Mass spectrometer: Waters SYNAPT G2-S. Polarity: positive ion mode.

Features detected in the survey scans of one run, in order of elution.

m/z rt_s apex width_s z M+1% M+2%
234.907 527 1.7e2 19 - - -
332.890 527 1.4e2 13 - - -
332.879 528 1.5e2 8 - - -
454.820 529 2.0e2 10 - - -
536.161 529 1.8e2 12 - - -
335.340 529 1.7e2 6 - - -
492.766 529 1.5e2 10 - - -
348.325 530 3.3e2 19 - - -
836.235 530 1.6e2 20 - - -
148.087 530 1.4e2 10 - - -
170.081 531 2.9e2 17 - - -
340.901 531 2.5e2 15 - - -
638.300 531 1.4e2 18 - - -
356.874 532 1.9e2 16 - - -
144.102 532 1.4e2 18 - - -
230.140 534 3.6e2 6 - - -
487.504 534 2.8e2 12 - - -
258.277 534 2.1e2 10 - - -
196.878 534 1.9e2 18 - - -
181.169 534 1.4e2 13 - - -
306.303 535 3.2e2 6 - - -
152.033 535 2.8e2 11 - - -
210.111 535 2.5e2 14 - - -
612.182 535 1.4e2 24 - - -
158.950 536 3.7e2 7 - - -
710.208 536 2.5e2 11 - - -
198.076 536 2.0e2 12 - - -
242.102 536 1.4e2 16 - - -
253.152 537 2.4e2 20 - - -
195.122 537 2.2e2 13 - - -
255.107 537 1.8e2 9 - - -
762.218 537 1.8e2 8 - - -
182.188 537 1.7e2 20 - - -
250.038 537 1.7e2 11 - - -
327.199 537 1.3e2 11 - - -
212.237 538 4.0e2 32 - - -
237.151 538 2.5e2 19 - - -
164.091 538 2.0e2 16 - - -
101.060 538 1.9e2 25 - - -
194.101 538 1.6e2 8 - - -
310.201 538 1.2e2 24 - - -
206.045 539 2.5e2 5 - - -
268.300 539 2.4e2 13 - - -
118.086 539 2.0e2 22 - - -
125.108 539 1.6e2 11 - - -
271.165 539 1.6e2 14 - - -
324.922 539 1.5e2 10 - - -
299.109 540 2.5e2 5 - - -
136.931 540 2.5e2 5 - - -
835.237 540 2.0e2 19 - - -
253.156 540 2.0e2 21 - - -
226.145 540 1.8e2 10 - - -
224.127 540 1.2e2 9 - - -
142.948 540 1.2e2 8 - - -
752.232 541 3.0e2 22 - - -
256.116 541 2.4e2 20 - - -
187.126 541 2.1e2 22 - - -
186.022 541 1.7e2 21 - - -
176.962 541 1.7e2 23 - - -
332.355 541 1.3e2 6 - - -
751.238 542 3.8e2 12 - - -
388.393 542 1.8e2 16 - - -
348.321 542 1.7e2 11 - - -
275.106 543 1.9e2 13 - - -
693.178 543 1.5e2 7 - - -
332.962 543 1.3e2 13 - - -
378.857 543 1.2e2 12 - - -
308.186 544 1.7e2 7 - - -
332.307 544 1.6e2 10 - - -
724.332 544 1.3e2 15 - - -
189.112 544 1.3e2 11 - - -
212.238 545 2.6e2 5 - - -
240.233 545 2.5e2 12 - - -
315.082 545 2.3e2 37 - - -
256.081 545 1.8e2 8 - - -
711.210 545 1.8e2 19 - - -
139.123 545 1.7e2 12 - - -
170.096 545 1.5e2 10 - - -
313.138 547 3.6e2 14 - - -
255.133 547 3.6e2 18 - - -
381.146 547 3.2e2 8 - - -
299.109 547 2.6e2 7 - - -
194.154 547 2.5e2 6 - - -
230.247 547 1.9e2 25 - - -
136.062 547 1.5e2 11 - - -
637.467 547 1.3e2 8 - - -
362.368 548 4.0e2 8 - - -
212.851 548 1.9e2 9 - - -
150.112 548 1.3e2 29 - - -
103.076 548 1.3e2 27 - - -
834.241 550 3.7e2 35 - - -
151.087 550 1.2e2 8 - - -
182.190 551 2.6e2 12 - - -
170.128 552 3.0e2 7 - - -
144.101 552 1.7e2 19 - - -
833.221 552 1.4e2 11 - - -
614.481 552 1.4e2 10 - - -
399.249 552 1.2e2 18 - - -
166.097 553 1.8e2 10 - - -
401.118 553 1.4e2 29 - - -
230.140 554 2.6e2 3 - - -
710.213 554 2.0e2 11 - - -
189.161 554 1.6e2 12 - - -
179.117 554 1.4e2 13 - - -
833.242 555 3.7e2 9 - - -
332.942 555 2.1e2 6 - - -
832.241 558 3.4e2 7 - - -
835.244 559 2.0e2 9 - - -
148.087 559 1.3e2 5 - - -
686.191 561 2.3e2 9 - - -
169.133 562 2.8e2 19 - - -
335.341 563 2.9e2 15 - - -
354.280 564 1.4e2 11 - - -
132.102 564 1.2e2 11 - - -
212.237 565 4.5e2 33 - - -
181.170 565 1.5e2 22 - - -
355.066 565 1.5e2 7 - - -
526.430 565 1.2e2 12 - - -
206.044 566 2.8e2 14 - - -
836.233 566 2.2e2 11 - - -
268.298 566 2.1e2 25 - - -
150.113 567 1.7e2 21 - - -
125.107 567 1.6e2 6 - - -
761.221 568 3.0e2 7 - - -
258.277 568 2.6e2 7 - - -
180.904 568 2.0e2 13 - - -
228.090 568 1.7e2 9 - - -
459.473 569 3.3e2 29 - - -
459.195 569 2.8e2 20 - - -
487.504 569 2.6e2 22 - - -
199.179 569 2.0e2 24 - - -
346.308 569 1.9e2 11 - - -
256.081 569 1.4e2 22 - - -
170.131 569 1.4e2 16 - - -
209.173 569 1.3e2 8 - - -
711.202 569 1.2e2 26 - - -
332.303 569 1.2e2 14 - - -
268.261 569 1.2e2 10 - - -
256.117 570 3.8e2 17 - - -
170.081 570 2.7e2 11 - - -
340.901 570 2.5e2 6 - - -
182.986 570 2.4e2 13 - - -
320.295 570 2.4e2 8 - - -
253.152 571 2.5e2 15 - - -
268.300 571 2.4e2 11 - - -
136.931 571 2.1e2 8 - - -
164.091 571 1.8e2 24 - - -
275.106 571 1.4e2 12 - - -
315.085 573 2.6e2 20 - - -
152.034 573 2.3e2 22 - - -
780.243 573 2.2e2 6 - - -
165.113 573 1.9e2 32 - - -
129.102 573 1.6e2 16 - - -
118.086 574 2.4e2 12 - - -
486.494 574 2.3e2 7 - - -
284.131 574 1.6e2 19 - - -
300.152 574 1.5e2 18 - - -
213.113 574 1.2e2 37 - - -
194.117 575 4.5e2 25 - - -
255.134 575 3.7e2 21 - - -
761.213 575 2.9e2 4 - - -
230.249 575 1.8e2 6 - - -
132.103 575 1.8e2 9 - - -
376.355 575 1.8e2 15 - - -
356.874 575 1.4e2 12 - - -
396.829 575 1.4e2 11 - - -
174.895 575 1.4e2 7 - - -
378.856 575 1.3e2 16 - - -
212.092 576 4.2e2 12 - - -
362.366 576 2.5e2 11 - - -
103.075 576 1.3e2 37 - - -
686.198 577 3.9e2 33 - - -
241.273 577 3.1e2 12 - - -
186.021 577 2.6e2 8 - - -
139.123 577 2.0e2 29 - - -
175.133 577 1.8e2 46 - - -
215.016 577 1.7e2 12 - - -
176.961 577 1.6e2 16 - - -
362.884 577 1.4e2 13 - - -
320.292 577 1.4e2 9 - - -
158.951 578 3.6e2 13 - - -
610.184 578 3.2e2 8 - - -
170.082 578 2.3e2 9 - - -
335.338 578 2.1e2 9 - - -
401.119 578 2.1e2 11 - - -
299.108 578 1.5e2 8 - - -
318.918 578 1.4e2 15 - - -
252.971 578 1.3e2 12 - - -
326.380 579 2.6e2 5 - - -
258.279 579 2.0e2 11 - - -
130.086 580 2.3e2 5 - - -
240.232 581 2.9e2 13 - - -
752.229 581 2.7e2 8 - - -
611.185 581 1.8e2 12 - - -
184.060 582 2.5e2 22 - - -
388.392 582 1.4e2 33 - - -
136.062 582 1.3e2 26 - - -
302.944 585 3.0e2 19 - - -
133.063 585 2.1e2 14 - - -
693.176 585 1.5e2 11 - - -
217.106 586 1.3e2 5 - - -
710.194 587 1.7e2 16 - - -
171.152 588 1.8e2 10 - - -
101.060 588 1.5e2 5 - - -
711.205 588 1.4e2 7 - - -
459.479 589 1.9e2 9 - - -
762.219 589 1.8e2 6 - - -
687.196 589 1.8e2 10 - - -
247.167 589 1.6e2 13 - - -
226.180 589 1.5e2 19 - - -
326.375 590 2.0e2 6 - - -
758.229 591 2.3e2 12 - - -
332.306 592 1.5e2 5 - - -
832.242 593 3.6e2 7 - - -
610.182 593 2.7e2 28 - - -
279.133 594 1.7e2 19 - - -
378.856 594 1.6e2 8 - - -
332.881 594 1.2e2 10 - - -
241.273 595 3.1e2 14 - - -
332.359 595 1.7e2 6 - - -
180.903 595 1.5e2 17 - - -
611.186 596 1.7e2 11 - - -
612.180 596 1.5e2 20 - - -
195.119 596 1.3e2 10 - - -
762.212 597 1.8e2 7 - - -
234.909 597 1.2e2 12 - - -
309.164 599 2.6e2 17 - - -
258.280 599 2.2e2 12 - - -
324.928 599 2.0e2 42 - - -
332.960 599 1.2e2 11 - - -
833.242 600 4.0e2 21 1 53 -
832.242 600 3.5e2 4 - - -
171.148 600 3.4e2 10 - - -
149.023 600 2.7e2 39 - - -
199.181 600 1.8e2 6 - - -
487.157 600 1.2e2 6 - - -
111.092 601 4.2e2 14 - - -
710.205 601 2.6e2 25 1 44 -
118.086 601 1.9e2 17 - - -
284.129 601 1.6e2 16 - - -
326.373 601 1.5e2 11 - - -
414.811 601 1.3e2 11 - - -
250.035 602 2.6e2 23 - - -
255.106 603 2.5e2 10 - - -
230.138 603 2.1e2 35 - - -
217.105 603 1.5e2 13 - - -
354.284 604 3.4e2 10 - - -
381.149 604 3.1e2 4 - - -
230.247 604 2.9e2 25 - - -
376.354 604 2.4e2 8 - - -
236.927 604 1.9e2 7 - - -
711.202 604 1.3e2 9 - - -
835.233 605 2.7e2 4 - - -
686.205 605 2.1e2 26 - - -
226.180 605 1.3e2 9 - - -
459.196 606 2.3e2 30 - - -
144.100 606 1.5e2 5 - - -
299.106 606 1.2e2 16 - - -
186.021 607 3.0e2 7 - - -
125.071 607 1.8e2 19 - - -
164.091 607 1.5e2 38 - - -
182.987 608 2.9e2 11 - - -
326.378 608 2.8e2 8 - - -
340.898 608 1.9e2 25 - - -
242.101 608 1.7e2 26 - - -
332.354 608 1.5e2 10 - - -
724.333 608 1.3e2 16 - - -
210.111 609 3.3e2 6 - - -
256.117 609 3.0e2 15 - - -
169.133 609 2.7e2 11 - - -
182.190 609 2.2e2 20 - - -
187.125 609 2.2e2 11 - - -
346.311 609 1.8e2 39 - - -
332.913 609 1.5e2 14 - - -
194.102 609 1.4e2 6 - - -
136.062 609 1.4e2 18 - - -
396.831 609 1.3e2 9 - - -
222.111 609 1.2e2 15 - - -
253.154 610 2.9e2 24 - - -
340.901 610 2.1e2 27 - - -
401.119 610 1.8e2 15 - - -
573.192 610 1.6e2 18 - - -
307.307 610 1.5e2 5 - - -
204.031 610 1.4e2 19 - - -
180.903 610 1.3e2 13 - - -
832.242 611 4.7e2 10 - - -
180.104 611 1.7e2 11 - - -
195.185 611 1.3e2 7 - - -
152.070 611 1.2e2 17 - - -
834.232 612 3.7e2 15 - - -
348.320 612 2.5e2 6 - - -
687.198 612 2.0e2 23 - - -
834.223 613 1.9e2 14 - - -
194.154 615 3.2e2 10 - - -
152.034 615 2.9e2 21 - - -
170.128 615 2.6e2 26 - - -
332.949 615 2.1e2 10 - - -
378.856 615 1.3e2 14 - - -
611.183 616 2.0e2 30 - - -
171.150 616 1.5e2 7 - - -
139.123 616 1.5e2 25 - - -
255.132 617 3.0e2 30 - - -
198.076 617 2.2e2 27 - - -
346.305 617 1.8e2 32 - - -
150.112 617 1.7e2 9 - - -
144.102 617 1.5e2 10 - - -
279.133 617 1.5e2 21 - - -
374.340 617 1.4e2 16 - - -
236.926 618 2.4e2 8 - - -
194.102 618 1.7e2 17 - - -
268.261 618 1.4e2 14 - - -
313.136 619 4.2e2 14 - - -
300.153 619 2.2e2 8 - - -
388.392 619 2.2e2 6 - - -
129.102 619 1.5e2 36 - - -
230.249 619 1.4e2 10 - - -
459.474 620 3.2e2 27 - - -
381.146 620 3.1e2 14 - - -
172.097 620 1.9e2 16 - - -
209.129 620 1.7e2 19 - - -
256.081 620 1.6e2 29 - - -
557.220 620 1.4e2 13 - - -
212.236 621 4.4e2 13 - - -
171.148 621 3.1e2 11 - - -
761.220 621 2.5e2 22 - - -
170.082 621 2.5e2 15 - - -
401.122 621 2.1e2 11 - - -
487.507 621 1.9e2 24 - - -
181.170 621 1.2e2 7 - - -
165.112 622 1.4e2 8 - - -
362.367 623 3.2e2 13 - - -
300.150 623 2.2e2 9 - - -
195.121 623 1.6e2 15 - - -
204.030 623 1.6e2 5 - - -
314.142 623 1.6e2 24 - - -
175.133 623 1.4e2 30 - - -
348.321 624 2.9e2 4 - - -
196.878 624 2.5e2 9 - - -
256.114 624 2.3e2 13 - - -
299.110 624 2.2e2 11 - - -
752.230 624 1.8e2 32 - - -
332.356 624 1.7e2 13 - - -
264.052 624 1.2e2 11 - - -
241.271 625 4.3e2 25 - - -
514.526 625 3.3e2 10 - - -
258.278 625 2.4e2 15 - - -
199.181 625 2.0e2 10 - - -
268.297 625 1.6e2 13 - - -
212.091 626 4.2e2 30 - - -
158.950 626 4.1e2 8 - - -
315.082 626 2.8e2 11 - - -
450.234 626 1.4e2 9 - - -
751.228 627 3.9e2 40 - - -
250.038 627 2.3e2 20 - - -
836.230 627 1.5e2 17 - - -
170.093 627 1.4e2 7 - - -
166.097 627 1.4e2 12 - - -
240.232 628 4.0e2 6 - - -
285.331 628 2.4e2 6 - - -
300.152 628 1.7e2 10 - - -
225.122 628 1.3e2 10 - - -
833.240 629 3.9e2 16 - - -
184.060 629 2.5e2 8 - - -
280.097 629 2.3e2 13 - - -
382.149 629 1.9e2 9 - - -
101.059 629 1.5e2 38 - - -
268.301 631 2.1e2 18 - - -
284.131 631 1.8e2 25 - - -
124.088 633 2.9e2 7 - - -
693.168 633 1.2e2 10 - - -
332.307 634 1.8e2 19 - - -
196.876 634 1.6e2 21 - - -
230.247 634 1.4e2 5 - - -
693.181 634 1.3e2 10 - - -
226.142 635 1.4e2 9 - - -
346.345 636 1.7e2 8 - - -
299.113 636 1.7e2 15 - - -
762.219 637 2.2e2 15 - - -
306.306 638 4.4e2 23 - - -
324.928 638 1.4e2 16 - - -
121.039 638 1.3e2 8 - - -
150.112 638 1.2e2 22 - - -
362.884 640 1.6e2 12 - - -
311.161 640 1.4e2 13 - - -
686.193 641 3.0e2 16 - - -
217.103 641 1.2e2 23 - - -
761.224 642 2.0e2 19 - - -
536.163 642 1.4e2 23 - - -
758.205 643 3.0e2 13 - - -
835.229 643 2.3e2 16 - - -
258.280 643 1.9e2 10 - - -
255.103 643 1.5e2 9 - - -
118.086 643 1.4e2 40 - - -
685.196 645 3.9e2 22 - - -
212.094 645 3.0e2 8 - - -
299.109 645 2.1e2 11 - - -
378.852 645 1.9e2 8 - - -
165.113 645 1.4e2 10 - - -
315.084 647 2.7e2 14 - - -
486.495 647 2.6e2 10 - - -
